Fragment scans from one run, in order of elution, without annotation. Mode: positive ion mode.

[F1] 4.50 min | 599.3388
• 167.073 → 11
• 175.113 → 7
• 191.072 → 4
• 207.100 → 5
• 219.098 → 5
• 277.214 → 5
• 286.148 → 6
• 307.195 → 6
• 311.166 → 100
• 312.165 → 20
• 313.168 → 6
• 582.374 → 5
• 597.306 → 5
• 597.363 → 6

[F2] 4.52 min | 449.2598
• 111.080 → 5
• 145.045 → 5
• 189.128 → 9
• 227.119 → 5
• 241.139 → 11
• 242.145 → 5
• 245.143 → 18
• 259.158 → 8
• 307.152 → 6
• 351.212 → 9
• 429.233 → 10
• 430.250 → 8
• 447.244 → 8
• 449.261 → 100

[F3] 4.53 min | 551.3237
• 101.059 → 43
• 122.071 → 47
• 133.974 → 48
• 175.074 → 45
• 179.066 → 41
• 207.108 → 49
• 225.109 → 49
• 293.133 → 45
• 308.222 → 63
• 309.168 → 44
• 335.175 → 55
• 491.256 → 61
• 530.277 → 53
• 549.298 → 100

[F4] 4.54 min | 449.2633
• 139.115 → 7
• 190.113 → 7
• 207.136 → 6
• 231.071 → 6
• 241.151 → 8
• 245.131 → 12
• 283.089 → 6
• 325.153 → 6
• 411.245 → 7
• 429.249 → 6
• 433.267 → 8
• 447.237 → 8
• 447.275 → 8
• 449.261 → 100

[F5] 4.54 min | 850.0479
• 161.031 → 6
• 167.943 → 5
• 170.108 → 6
• 208.114 → 6
• 293.166 → 5
• 319.946 → 6
• 419.279 → 6
• 421.300 → 7
• 451.963 → 7
• 655.952 → 7
• 675.983 → 23
• 807.996 → 100
• 809.006 → 16
• 850.042 → 48

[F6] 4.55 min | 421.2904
• 96.087 → 5
• 166.091 → 5
• 247.167 → 4
• 306.160 → 6
• 369.281 → 5
• 383.255 → 5
• 386.162 → 5
• 401.203 → 7
• 403.247 → 6
• 403.283 → 8
• 419.208 → 14
• 419.234 → 13
• 419.283 → 12
• 421.293 → 100

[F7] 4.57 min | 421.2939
• 83.047 → 5
• 107.084 → 5
• 200.098 → 6
• 203.147 → 6
• 231.095 → 6
• 312.237 → 6
• 367.249 → 6
• 388.709 → 8
• 403.202 → 5
• 404.291 → 6
• 405.241 → 7
• 419.249 → 17
• 419.278 → 25
• 421.292 → 100

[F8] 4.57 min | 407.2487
• 138.102 → 11
• 149.096 → 10
• 153.095 → 10
• 184.087 → 11
• 225.094 → 11
• 230.143 → 10
• 249.152 → 11
• 257.060 → 10
• 257.086 → 11
• 259.160 → 11
• 309.215 → 11
• 405.233 → 17
• 405.260 → 15
• 407.246 → 100

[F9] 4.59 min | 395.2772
• 99.036 → 23
• 107.087 → 21
• 111.079 → 22
• 111.118 → 25
• 131.049 → 20
• 178.131 → 29
• 237.154 → 24
• 280.157 → 22
• 295.225 → 26
• 330.200 → 21
• 359.266 → 27
• 377.265 → 100
• 393.179 → 26
• 393.216 → 41

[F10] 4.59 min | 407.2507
• 127.114 → 10
• 137.092 → 10
• 147.066 → 11
• 201.163 → 12
• 211.139 → 13
• 229.154 → 10
• 261.023 → 10
• 354.187 → 11
• 363.109 → 10
• 377.233 → 10
• 388.258 → 14
• 391.248 → 11
• 405.257 → 11
• 407.249 → 100

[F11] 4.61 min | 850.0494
• 240.233 → 66
• 241.237 → 17
• 308.292 → 8
• 343.295 → 93
• 344.298 → 13
• 365.277 → 39
• 366.277 → 9
• 451.954 → 10
• 471.964 → 9
• 675.978 → 20
• 807.997 → 100
• 809.002 → 11
• 848.535 → 8
• 850.041 → 36

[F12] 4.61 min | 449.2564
• 121.038 → 31
• 154.115 → 25
• 192.083 → 32
• 223.092 → 27
• 241.147 → 27
• 249.148 → 29
• 279.151 → 35
• 284.136 → 32
• 389.182 → 25
• 389.236 → 51
• 429.264 → 27
• 431.280 → 49
• 447.267 → 49
• 449.260 → 100

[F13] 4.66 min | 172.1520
• 97.100 → 17
• 104.070 → 14
• 114.089 → 43
• 126.098 → 17
• 128.107 → 83
• 129.072 → 51
• 142.124 → 34
• 142.885 → 8
• 157.149 → 13
• 169.135 → 15
• 170.151 → 35
• 172.154 → 100

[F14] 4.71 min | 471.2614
• 107.090 → 14
• 125.101 → 15
• 128.112 → 15
• 143.105 → 14
• 172.104 → 15
• 187.096 → 15
• 189.108 → 25
• 227.124 → 100
• 245.134 → 45
• 246.139 → 22
• 283.147 → 40
• 285.168 → 14
• 434.264 → 14
• 453.254 → 45

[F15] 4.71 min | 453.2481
• 113.094 → 17
• 121.061 → 19
• 141.090 → 26
• 145.114 → 17
• 183.067 → 15
• 200.061 → 18
• 200.113 → 16
• 227.133 → 18
• 251.131 → 19
• 363.208 → 18
• 451.232 → 29
• 451.275 → 36
• 451.337 → 16
• 453.243 → 100

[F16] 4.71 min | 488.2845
• 157.096 → 49
• 171.104 → 81
• 173.080 → 51
• 177.054 → 86
• 233.148 → 52
• 245.131 → 100
• 245.150 → 89
• 246.143 → 67
• 315.027 → 51
• 319.173 → 60
• 385.230 → 51
• 453.261 → 56
• 471.252 → 91
• 473.274 → 69

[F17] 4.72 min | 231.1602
• 76.072 → 12
• 100.087 → 14
• 133.100 → 9
• 135.122 → 13
• 139.104 → 15
• 140.118 → 10
• 149.099 → 10
• 167.115 → 9
• 203.127 → 11
• 213.162 → 14
• 215.121 → 10
• 231.162 → 100

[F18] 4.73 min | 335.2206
• 149.062 → 4
• 167.073 → 6
• 169.105 → 8
• 232.058 → 5
• 237.157 → 5
• 243.178 → 4
• 258.035 → 4
• 265.230 → 6
• 279.201 → 5
• 279.242 → 4
• 291.203 → 6
• 318.241 → 6
• 333.205 → 16
• 335.217 → 100

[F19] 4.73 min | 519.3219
• 107.087 → 24
• 174.083 → 26
• 189.083 → 25
• 235.090 → 27
• 251.138 → 26
• 359.185 → 30
• 379.202 → 25
• 435.289 → 28
• 465.272 → 25
• 481.353 → 25
• 499.227 → 26
• 501.316 → 26
• 501.361 → 28
• 517.315 → 100

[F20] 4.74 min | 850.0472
• 245.931 → 5
• 247.938 → 5
• 299.928 → 4
• 451.951 → 6
• 472.934 → 4
• 543.963 → 5
• 675.974 → 10
• 808.007 → 100
• 809.000 → 14
• 810.014 → 5

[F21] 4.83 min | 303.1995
• 107.088 → 20
• 143.108 → 8
• 159.112 → 7
• 200.096 → 8
• 240.233 → 100
• 241.234 → 38
• 243.166 → 7
• 244.037 → 8
• 263.140 → 7
• 285.193 → 10
• 286.199 → 9
• 287.192 → 12
• 287.875 → 9
• 301.288 → 43

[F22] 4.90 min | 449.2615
• 139.105 → 16
• 187.115 → 17
• 201.134 → 16
• 203.122 → 16
• 227.127 → 33
• 228.127 → 27
• 245.133 → 100
• 259.159 → 53
• 260.168 → 20
• 429.244 → 40
• 430.263 → 23
• 432.256 → 16
• 447.242 → 37
• 449.267 → 59

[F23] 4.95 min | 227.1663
• 97.101 → 55
• 99.039 → 37
• 127.073 → 49
• 127.108 → 42
• 145.076 → 47
• 151.104 → 41
• 157.116 → 43
• 167.141 → 64
• 169.126 → 67
• 177.059 → 44
• 184.081 → 49
• 191.107 → 100
• 203.998 → 59
• 209.155 → 91

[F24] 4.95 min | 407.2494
• 97.063 → 14
• 113.093 → 16
• 131.979 → 16
• 204.130 → 18
• 207.139 → 18
• 209.124 → 15
• 233.153 → 16
• 249.149 → 16
• 251.161 → 14
• 263.130 → 17
• 353.232 → 14
• 363.309 → 16
• 399.230 → 18
• 407.246 → 100

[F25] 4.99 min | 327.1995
• 93.073 → 4
• 98.985 → 5
• 99.079 → 5
• 153.093 → 5
• 163.146 → 4
• 174.991 → 4
• 213.117 → 4
• 250.997 → 5
• 293.209 → 6
• 308.225 → 5
• 311.219 → 11
• 312.159 → 4
• 325.194 → 5
• 327.196 → 100

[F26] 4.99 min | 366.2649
• 131.088 → 23
• 170.081 → 32
• 180.101 → 21
• 202.106 → 20
• 223.138 → 23
• 244.100 → 24
• 251.198 → 21
• 277.129 → 20
• 287.201 → 49
• 288.175 → 19
• 295.250 → 21
• 305.220 → 29
• 340.177 → 20
• 348.256 → 100

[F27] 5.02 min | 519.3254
• 98.070 → 12
• 173.117 → 12
• 193.089 → 13
• 195.113 → 16
• 239.141 → 13
• 281.126 → 11
• 289.185 → 13
• 291.195 → 14
• 403.248 → 20
• 499.269 → 13
• 517.233 → 14
• 517.276 → 26
• 517.313 → 62
• 519.322 → 100

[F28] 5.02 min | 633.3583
• 167.106 → 43
• 189.114 → 49
• 191.111 → 46
• 195.100 → 35
• 202.096 → 34
• 323.185 → 34
• 327.195 → 100
• 399.238 → 50
• 415.236 → 37
• 445.240 → 63
• 595.350 → 61
• 615.339 → 34
• 631.348 → 38
• 633.364 → 78

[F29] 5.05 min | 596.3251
• 137.133 → 85
• 167.107 → 70
• 181.121 → 45
• 303.092 → 74
• 304.086 → 55
• 311.181 → 53
• 313.199 → 41
• 321.151 → 41
• 335.176 → 48
• 351.215 → 46
• 369.247 → 55
• 370.248 → 100
• 593.344 → 66
• 594.330 → 62

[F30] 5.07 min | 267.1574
• 99.044 → 10
• 136.950 → 8
• 137.135 → 7
• 139.109 → 7
• 141.123 → 9
• 167.146 → 16
• 171.141 → 8
• 219.212 → 7
• 225.185 → 11
• 231.169 → 10
• 249.133 → 8
• 251.213 → 11
• 265.176 → 10
• 267.156 → 100

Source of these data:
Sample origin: Homo sapiens
MS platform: maXis
Preparation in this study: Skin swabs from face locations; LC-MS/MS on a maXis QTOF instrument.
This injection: material: facial skin swab; time: day 1, 4 hours after first use; treatment: Colgate facial cleanser
Title: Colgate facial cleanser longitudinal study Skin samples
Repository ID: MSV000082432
